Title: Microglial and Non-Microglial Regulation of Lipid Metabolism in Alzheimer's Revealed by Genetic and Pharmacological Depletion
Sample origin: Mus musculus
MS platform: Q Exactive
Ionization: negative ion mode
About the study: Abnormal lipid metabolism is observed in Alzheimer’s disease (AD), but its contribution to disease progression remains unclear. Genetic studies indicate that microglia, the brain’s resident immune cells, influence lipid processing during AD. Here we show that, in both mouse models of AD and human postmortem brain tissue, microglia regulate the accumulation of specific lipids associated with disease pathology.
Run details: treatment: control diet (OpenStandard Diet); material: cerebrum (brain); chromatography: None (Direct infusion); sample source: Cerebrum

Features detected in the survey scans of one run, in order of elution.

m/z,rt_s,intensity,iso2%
585.451,118,3.6e4,-
870.945,118,3.5e4,-
574.956,118,3.5e4,-
575.466,118,3.4e4,-
613.952,118,3.3e4,-
993.925,118,3.3e4,-
642.448,118,3.3e4,-
563.302,118,3.1e4,-
672.880,118,3.1e4,-
876.621,118,3.0e4,-
807.500,118,3.0e4,-
940.923,118,2.9e4,-
834.948,118,2.7e4,-
661.905,118,2.2e4,-
588.954,118,2.2e4,-
622.956,118,2.0e4,-
651.443,118,1.8e4,-
749.493,119,7.4e4,-
735.979,119,6.8e4,-
728.010,119,4.9e4,-
739.507,119,4.8e4,-
933.921,119,4.6e4,-
910.552,119,4.2e4,-
807.931,119,3.7e4,-
875.430,119,3.7e4,-
563.956,119,3.6e4,-
727.545,119,3.5e4,-
988.841,119,3.4e4,-
695.462,119,3.4e4,-
751.504,119,3.3e4,-
792.438,119,3.1e4,-
852.574,119,2.6e4,-
593.492,119,2.3e4,-
691.944,120,1.4e5,-
790.937,120,1.1e5,-
667.943,120,1.1e5,-
658.948,120,1.1e5,-
904.617,120,8.4e4,-
824.935,120,8.1e4,-
843.432,120,8.0e4,-
710.444,120,7.9e4,-
774.936,120,7.5e4,-
717.939,120,7.1e4,-
924.925,120,6.9e4,-
909.424,120,6.8e4,-
724.484,120,6.8e4,-
575.955,120,6.1e4,-
784.548,120,6.1e4,-
808.512,120,5.8e4,-
942.421,120,5.6e4,-
812.541,120,5.5e4,-
747.477,120,5.4e4,-
957.922,120,5.4e4,-
736.986,120,5.3e4,-
959.924,120,5.2e4,-
857.929,120,4.4e4,-
760.485,120,4.0e4,-
650.402,120,3.8e4,-
883.924,120,3.7e4,-
742.442,120,3.5e4,-
893.932,120,3.4e4,-
836.942,120,3.3e4,-
659.450,120,3.3e4,-
711.902,120,3.3e4,-
944.885,120,3.3e4,-
841.500,120,3.2e4,-
961.885,120,3.1e4,-
812.444,120,3.0e4,-
894.888,120,3.0e4,-
643.947,120,2.9e4,-
593.951,120,2.8e4,-
729.456,120,2.7e4,-
878.893,120,2.6e4,-
660.950,120,2.5e4,-
889.483,120,2.5e4,-
718.441,120,2.5e4,-
843.933,120,2.4e4,-
916.920,120,2.0e4,-
851.429,120,1.9e4,-
783.437,120,1.9e4,-
567.949,120,1.3e5,-
878.601,120,9.7e4,-
759.464,120,5.4e4,-
674.943,120,4.4e4,-
878.601,123,1.0e5,-
726.541,123,6.8e4,-
948.839,123,5.7e4,-
592.452,123,2.7e4,-
791.539,123,1.1e5,-
876.428,123,1.1e5,-
828.459,123,9.0e4,-
859.427,123,7.9e4,-
943.538,123,7.9e4,-
767.540,123,7.7e4,-
888.555,123,7.5e4,-
893.429,123,7.3e4,-
906.632,123,7.0e4,-
784.547,123,6.8e4,-
680.955,123,6.8e4,-
630.376,123,6.8e4,-
863.563,123,6.8e4,-
738.500,123,6.6e4,-
747.978,123,6.3e4,-
797.531,123,5.8e4,-
674.941,123,5.6e4,-
990.922,123,5.6e4,-
787.852,123,5.5e4,-
956.921,123,5.4e4,-
627.450,123,4.9e4,-
663.422,123,4.6e4,-
659.450,123,4.4e4,-
718.464,123,4.2e4,-
988.842,123,4.1e4,-
722.512,123,4.1e4,-
581.513,123,3.9e4,-
614.463,123,3.8e4,-
961.886,123,3.7e4,-
913.528,123,3.6e4,-
601.951,123,3.5e4,-
835.586,123,3.3e4,-
975.422,123,3.3e4,-
645.911,123,3.1e4,-
979.130,123,3.0e4,-
565.518,123,3.0e4,-
782.495,123,2.9e4,-
567.534,123,2.7e4,-
922.919,123,2.7e4,-
825.435,123,2.6e4,-
801.433,123,2.6e4,-
655.550,123,2.6e4,-
620.919,123,2.5e4,-
844.891,123,2.3e4,-
683.936,123,2.3e4,-
808.568,123,2.2e4,-
846.526,123,2.1e4,-
718.401,123,2.0e4,-
751.436,123,1.8e4,-
650.941,124,6.0e4,-
942.420,124,5.8e4,-
609.452,124,4.8e4,-
807.499,124,3.2e4,-
806.931,124,2.9e4,-
940.924,124,2.7e4,-
693.944,124,2.6e4,-
647.464,124,2.5e4,-
768.438,124,2.5e4,-
623.466,124,2.2e4,-
685.320,124,2.2e4,-
719.398,124,1.9e4,-
685.516,124,1.9e4,-
759.433,124,4.2e4,-
950.921,124,3.2e4,-
906.925,124,3.0e4,-
688.947,124,2.6e4,-
788.941,124,2.5e4,-
758.932,125,1.4e5,-
826.431,125,1.2e5,-
560.453,125,1.2e5,-
643.445,125,1.2e5,-
690.943,125,1.1e5,-
660.446,125,1.1e5,-
632.328,125,1.1e5,-
859.931,125,1.0e5,-
959.421,125,1.0e5,-
726.438,125,9.9e4,-
841.930,125,9.8e4,-
793.436,125,9.7e4,-
909.424,125,9.2e4,-
624.952,125,9.1e4,-
976.421,125,8.2e4,-
926.425,125,7.6e4,-
710.444,125,7.3e4,-
874.928,125,7.3e4,-
737.491,125,7.3e4,-
856.928,125,6.9e4,-
747.476,125,6.9e4,-
890.930,125,6.8e4,-
721.336,125,6.6e4,-
850.927,125,6.5e4,-
992.416,125,6.3e4,-
801.403,125,6.2e4,-
800.931,125,6.1e4,-
750.935,125,6.0e4,-
735.476,125,5.9e4,-
907.925,125,5.7e4,-
817.933,125,4.8e4,-
833.928,125,4.5e4,-
936.935,125,4.4e4,-
591.476,125,4.1e4,-
892.425,125,4.0e4,-
740.940,125,4.0e4,-
628.909,125,4.0e4,-
618.447,125,3.8e4,-
656.941,125,3.8e4,-
911.889,125,3.5e4,-
642.447,125,3.5e4,-
630.956,125,2.9e4,-
917.926,125,2.8e4,-
655.309,125,2.7e4,-
878.893,125,2.4e4,-
844.605,125,2.4e4,-
617.329,125,2.0e4,-
585.487,125,1.6e4,-
622.956,125,1.6e4,-
706.938,125,1.6e4,-
575.945,126,1.5e5,-
593.448,126,1.4e5,-
991.915,126,1.4e5,-
693.443,126,1.3e5,-
790.937,126,1.2e5,-
608.951,126,1.2e5,-
592.404,126,1.2e5,-
756.380,126,1.2e5,-
667.942,126,1.1e5,-
591.949,126,1.1e5,-
776.434,126,1.1e5,-
626.443,126,1.1e5,-
843.432,126,1.0e5,-
774.935,126,1.0e5,-
590.950,126,9.8e4,-
790.550,126,9.7e4,-
717.939,126,9.6e4,-
641.946,126,9.6e4,-
974.918,126,9.3e4,-
750.498,126,9.3e4,-
708.935,126,9.0e4,-
749.493,126,9.0e4,-
676.441,126,8.9e4,-
761.491,126,8.7e4,-
916.849,126,8.4e4,-
825.545,126,8.1e4,-
761.514,126,8.0e4,-
702.514,126,7.8e4,-
749.476,126,7.6e4,-
924.924,126,7.2e4,-
724.986,126,6.8e4,-
727.507,126,6.7e4,-
708.944,126,6.7e4,-
700.938,126,6.3e4,-
756.934,126,6.2e4,-
759.464,126,6.1e4,-
810.437,126,5.9e4,-
684.943,126,5.5e4,-
868.948,126,5.3e4,-
752.847,126,5.3e4,-
840.563,126,5.3e4,-
739.002,126,5.3e4,-
578.913,126,5.2e4,-
723.978,126,5.2e4,-
728.903,126,5.1e4,-
761.899,126,5.1e4,-
773.492,126,5.0e4,-
600.944,126,5.0e4,-
742.442,126,4.9e4,-
811.895,126,4.9e4,-
684.540,126,4.9e4,-
640.946,126,4.8e4,-
613.952,126,4.4e4,-
828.896,126,4.3e4,-
784.484,126,4.2e4,-
842.432,126,4.2e4,-
867.929,126,4.2e4,-
970.937,126,4.1e4,-
713.492,126,4.0e4,-
967.922,126,4.0e4,-
861.892,126,4.0e4,-
733.934,126,3.8e4,-
574.956,126,3.8e4,-
807.931,126,3.8e4,-
960.932,126,3.7e4,-
663.949,126,3.7e4,-
711.902,126,3.7e4,-
894.888,126,3.7e4,-
559.455,126,3.7e4,-
709.369,126,3.7e4,-
695.907,126,3.6e4,-
595.914,126,3.6e4,-
821.854,126,3.6e4,-
553.279,126,3.4e4,-
786.391,126,3.2e4,-
829.461,126,3.2e4,-
893.932,126,3.2e4,-
785.701,126,3.0e4,-
724.499,126,3.0e4,-
593.951,126,2.9e4,-
916.920,126,2.8e4,-
700.525,126,2.7e4,-
851.430,126,2.7e4,-
566.968,126,2.6e4,-
695.462,126,2.4e4,-
672.879,126,2.4e4,-
710.469,126,2.3e4,-
696.945,126,2.1e4,-
958.423,126,2.2e4,-
730.546,126,2.1e4,-
743.439,129,1.1e5,-
760.440,129,6.9e4,-
575.955,129,6.8e4,-
577.453,129,5.7e4,-
695.477,129,5.0e4,-
921.848,129,4.6e4,-
944.885,129,4.0e4,-
783.930,129,3.7e4,-
633.332,129,3.7e4,-
812.443,129,3.7e4,-
575.315,129,3.1e4,-
770.951,129,3.1e4,-
742.442,129,3.0e4,-
729.455,129,2.9e4,-
718.441,129,2.8e4,-
643.947,129,2.7e4,-
557.279,129,2.6e4,-
565.537,129,2.6e4,-
794.568,129,2.5e4,-
852.573,129,2.4e4,-
610.951,129,2.3e4,-
754.574,129,2.2e4,-
683.937,129,2.1e4,-
578.307,129,2.1e4,-
610.450,130,1.1e5,-
741.941,130,1.1e5,-
567.949,130,1.0e5,-
708.935,130,9.3e4,-
720.858,130,7.7e4,-
742.386,130,5.6e4,-
866.502,130,5.5e4,-
678.906,130,5.1e4,-
578.913,130,4.2e4,-
785.551,130,4.0e4,-
574.955,130,4.0e4,-
551.954,130,3.9e4,-
784.936,130,3.7e4,-
768.955,130,3.8e4,-
701.440,130,2.4e4,-
693.943,130,2.3e4,-
801.433,130,2.3e4,-
651.947,130,1.9e4,-
725.490,131,5.6e4,-
703.300,131,5.3e4,-
772.986,131,4.3e4,-
734.970,131,3.0e4,-
855.499,131,2.2e4,-
593.492,131,1.9e4,-
683.499,131,1.8e4,-
928.890,131,1.5e4,-
585.451,131,3.1e4,-
863.608,131,2.9e4,-
906.924,131,2.1e4,-
827.941,131,2.1e4,-
745.904,132,1.8e4,-
984.825,132,7.6e4,-
614.463,132,5.5e4,-
732.480,132,5.1e4,-
994.881,132,4.1e4,-
860.433,132,3.4e4,-
997.825,132,2.7e4,-
809.612,132,2.5e4,-
661.905,132,2.2e4,-
844.891,132,2.1e4,-
891.923,133,1.4e5,-
776.435,133,1.4e5,-
941.919,133,1.4e5,-
691.944,133,1.4e5,-
816.574,133,1.3e5,-
708.435,133,1.3e5,-
878.495,133,1.3e5,-
991.915,133,1.3e5,-
832.547,133,1.3e5,-
750.542,133,1.3e5,-
643.382,133,1.2e5,-
723.495,133,1.2e5,-
688.390,133,1.2e5,-
904.616,133,1.2e5,-
826.432,133,1.2e5,-
617.945,133,1.2e5,-
865.500,133,1.1e5,-
943.538,133,1.1e5,-
667.942,133,1.1e5,-
801.403,133,1.1e5,-
584.950,133,1.1e5,-
761.491,133,1.0e5,-
881.516,133,1.0e5,-
737.994,133,9.7e4,-
703.403,133,9.7e4,-
843.432,133,9.6e4,-
916.849,133,9.6e4,-
724.483,133,9.5e4,-
658.948,133,9.4e4,-
824.933,133,9.4e4,-
909.547,133,9.3e4,-
808.511,133,9.1e4,-
820.511,133,9.0e4,-
893.429,133,9.0e4,-
634.946,133,9.0e4,-
804.516,133,8.8e4,-
808.547,133,8.7e4,-
721.336,133,8.7e4,-
809.431,133,8.6e4,-
773.530,133,8.6e4,-
863.563,133,8.5e4,-
